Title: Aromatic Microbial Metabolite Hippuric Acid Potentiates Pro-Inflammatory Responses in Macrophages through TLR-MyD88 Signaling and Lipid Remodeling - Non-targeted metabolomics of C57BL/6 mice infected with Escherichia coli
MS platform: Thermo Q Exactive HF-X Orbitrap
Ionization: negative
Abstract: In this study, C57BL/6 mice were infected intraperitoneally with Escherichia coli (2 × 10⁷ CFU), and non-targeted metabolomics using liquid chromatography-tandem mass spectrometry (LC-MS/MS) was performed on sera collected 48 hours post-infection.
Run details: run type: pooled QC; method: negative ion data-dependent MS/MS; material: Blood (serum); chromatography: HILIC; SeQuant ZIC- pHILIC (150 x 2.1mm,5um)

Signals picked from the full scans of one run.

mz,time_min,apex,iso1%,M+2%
570.8494,17.11,4.2e5,-,-
194.9059,17.13,8.3e5,-,-
234.9236,17.14,7.1e5,-,-
94.9806,17.16,5.9e6,-,-
115.0764,17.17,2.8e6,-,-
86.9747,17.17,2.0e6,2,-
73.0295,17.18,1.5e6,-,-
100.9856,17.18,1.1e6,-,-
78.9591,17.18,1.0e6,-,-
94.9926,17.18,6.2e5,-,-
89.0244,17.20,8.1e5,-,-
372.9029,17.21,1.3e6,-,-
94.9807,17.23,5.9e6,-,-
138.0196,17.23,3.7e6,-,-
219.1755,17.23,3.7e6,-,-
84.0091,17.23,2.6e6,-,-
73.0295,17.23,1.6e6,-,-
91.0221,17.24,4.8e6,-,-
116.9285,17.24,4.6e6,-,-
121.0295,17.24,2.5e6,-,-
194.9059,17.24,8.7e5,-,-
174.9524,17.24,4.0e5,-,-
115.0764,17.26,2.7e6,-,-
94.9903,17.26,4.5e5,-,-
78.9591,17.30,9.4e5,-,-
157.1234,17.31,3.2e6,-,-
143.1077,17.31,3.1e6,-,-
121.0295,17.31,2.7e6,-,-
86.9747,17.31,1.8e6,2,-
93.0013,17.31,7.3e5,-,-
91.0221,17.33,5.2e6,-,-
93.0346,17.33,4.7e6,-,-
115.0764,17.33,2.8e6,-,-
129.0921,17.33,1.5e6,-,-
94.9903,17.33,5.4e5,-,-
548.8674,17.34,7.1e5,-,-
94.9806,17.36,5.8e6,-,-
73.0295,17.36,1.6e6,-,-
174.9525,17.37,4.4e5,-,-
219.1756,17.42,3.6e6,-,-
157.1234,17.42,3.2e6,-,-
86.9747,17.42,1.8e6,-,-
78.9591,17.42,9.7e5,-,-
96.9697,17.42,8.4e5,-,-
89.0244,17.42,8.3e5,-,-
94.9930,17.42,7.9e5,-,-
94.9807,17.47,5.5e6,-,-
121.0294,17.47,2.6e6,-,-
89.0244,17.47,8.2e5,-,-
194.9059,17.47,8.2e5,-,-
73.0295,17.49,1.6e6,-,-
91.0221,17.50,4.9e6,-,-
93.0346,17.50,4.6e6,-,-
219.1756,17.50,3.8e6,-,-
157.1234,17.50,3.2e6,-,-
93.0013,17.50,7.6e5,-,-
94.9903,17.50,5.3e5,-,-
96.9697,17.52,8.9e5,-,-
86.9747,17.55,1.8e6,-,-
121.0295,17.64,2.6e6,-,-
234.9360,17.65,1.2e6,-,-
89.0244,17.65,8.2e5,-,-
157.1234,17.66,3.0e6,-,-
174.9525,17.66,4.5e5,-,-
94.9806,17.68,5.6e6,-,-
196.9387,17.68,2.5e6,-,-
93.0346,17.69,4.4e6,-,-
138.0196,17.69,3.7e6,-,-
94.9930,17.69,8.6e5,-,-
157.1234,17.71,3.2e6,-,-
129.0921,17.71,1.5e6,-,-
78.9591,17.71,9.8e5,-,-
96.9697,17.71,8.9e5,-,-
166.9937,17.71,6.4e5,-,-
174.9526,17.71,5.5e5,-,-
86.9747,17.72,2.0e6,-,-
100.9856,17.72,6.7e5,-,-
84.0091,17.74,2.5e6,-,-
174.9522,17.74,4.0e5,-,-
115.0764,17.75,2.8e6,-,-
194.9059,17.75,8.2e5,-,-
116.9285,17.77,4.4e6,-,-
73.0295,17.77,1.5e6,-,-
101.0607,17.78,2.9e6,-,-
78.9588,17.78,9.9e5,-,-
219.1755,17.80,3.6e6,-,-
87.0451,17.80,2.2e6,-,-
121.0295,17.81,2.6e6,-,-
143.1077,17.83,2.9e6,-,-
115.0764,17.84,2.7e6,-,-
96.9697,17.84,8.7e5,-,-
157.1234,17.86,3.2e6,-,-
94.9903,17.86,5.2e5,-,-
115.0764,17.87,2.8e6,-,-
73.0295,17.87,1.6e6,-,-
93.0013,17.87,7.3e5,-,-
78.9591,17.88,9.7e5,-,-
176.9608,17.88,6.3e5,-,-
174.9530,17.88,3.8e5,-,-
138.0196,17.90,3.6e6,-,-
196.9387,17.90,2.2e6,-,-
87.0451,17.90,2.1e6,-,-
96.9697,17.90,9.2e5,-,-
93.0346,17.93,4.6e6,-,-
129.0921,17.93,1.5e6,-,-
171.1392,17.94,1.1e6,-,-
91.0221,17.96,5.1e6,-,-
174.9612,17.96,4.5e5,-,-
94.9807,17.97,5.5e6,-,-
143.1077,17.97,2.9e6,-,-
84.0091,17.97,2.5e6,-,-
214.9368,17.99,1.1e6,-,-
89.0244,17.99,8.1e5,-,-
116.9285,18.00,4.2e6,-,-
94.9929,18.00,9.3e5,-,-
78.9591,18.03,1.0e6,-,-
93.0346,18.04,4.4e6,-,-
94.9930,18.04,9.2e5,-,-
78.9590,18.07,1.1e6,-,-
94.9902,18.07,4.8e5,-,-
116.9285,18.09,4.2e6,-,-
157.1233,18.09,3.2e6,-,-
143.1077,18.09,2.9e6,-,-
115.0764,18.09,2.8e6,-,-
93.0013,18.09,7.7e5,-,-
94.9930,18.12,9.7e5,-,-
194.9059,18.12,8.8e5,-,-
91.0221,18.13,4.9e6,-,-
143.1077,18.13,2.8e6,-,-
86.9747,18.13,2.0e6,-,-
93.0013,18.13,7.4e5,-,-
101.0607,18.15,2.9e6,-,-
121.0294,18.15,2.5e6,-,-
93.0346,18.16,4.5e6,-,-
157.1234,18.16,3.1e6,-,-
94.9806,18.18,5.7e6,-,-
196.9387,18.18,2.0e6,-,-
115.0765,18.19,2.6e6,-,-
174.9531,18.19,4.6e5,-,-
94.9806,18.21,5.7e6,-,-
84.0091,18.21,2.6e6,-,-
121.0295,18.21,2.5e6,-,-
87.0452,18.21,2.1e6,-,-
73.0295,18.21,1.5e6,-,-
89.0245,18.21,7.5e5,-,-
101.0608,18.22,2.7e6,-,-
86.9747,18.22,1.9e6,-,-
78.9591,18.23,1.0e6,-,-
96.9697,18.25,9.1e5,-,-
94.9903,18.25,5.1e5,-,-
91.0221,18.26,4.8e6,-,-
116.9285,18.26,4.2e6,-,-
138.0197,18.26,3.7e6,-,-
219.1756,18.26,3.7e6,-,-
101.0608,18.26,2.9e6,-,-
93.0346,18.31,4.3e6,-,-
84.0091,18.32,2.3e6,-,-
94.9903,18.32,4.7e5,-,-
143.1077,18.34,2.8e6,-,-
115.0764,18.34,2.7e6,-,-
196.9387,18.34,2.0e6,-,-
78.9591,18.34,9.1e5,-,-
129.0921,18.35,1.4e6,-,-
94.9930,18.35,1.1e6,-,-
96.9697,18.37,8.2e5,-,-
84.0091,18.38,2.5e6,-,-
191.0198,18.40,3.9e5,7,-
93.0346,18.41,4.2e6,-,-
138.0197,18.42,3.4e6,-,-
93.0014,18.42,7.6e5,-,-
157.1234,18.44,3.2e6,-,-
274.8823,18.44,2.4e6,-,-
87.0452,18.44,2.2e6,-,-
174.9525,18.44,3.8e5,-,-
94.9807,18.45,5.5e6,-,-
219.1756,18.45,3.7e6,-,-
121.0295,18.45,2.5e6,-,-
73.0295,18.45,1.5e6,-,-
372.8907,18.45,4.0e5,-,-
116.9286,18.47,4.2e6,-,-
86.9748,18.47,1.9e6,-,-
89.0245,18.47,8.8e5,-,-
78.9591,18.48,9.9e5,-,-
216.9254,18.48,8.7e5,-,-
93.0346,18.51,4.5e6,-,-
121.0295,18.51,2.5e6,-,-
90.0098,18.51,7.0e5,-,-
94.9930,18.53,1.2e6,-,-
91.0221,18.56,4.3e6,-,-
171.1392,18.57,1.0e6,-,-
116.9285,18.59,4.2e6,-,-
115.0765,18.59,2.6e6,-,-
94.9930,18.63,1.2e6,-,-
174.9522,18.63,3.8e5,-,-
138.0197,18.64,3.5e6,-,-
101.0608,18.64,2.9e6,-,-
73.0295,18.64,1.5e6,-,-
96.9697,18.64,8.8e5,-,-
89.0245,18.66,8.2e5,-,-
116.9286,18.67,3.9e6,-,-
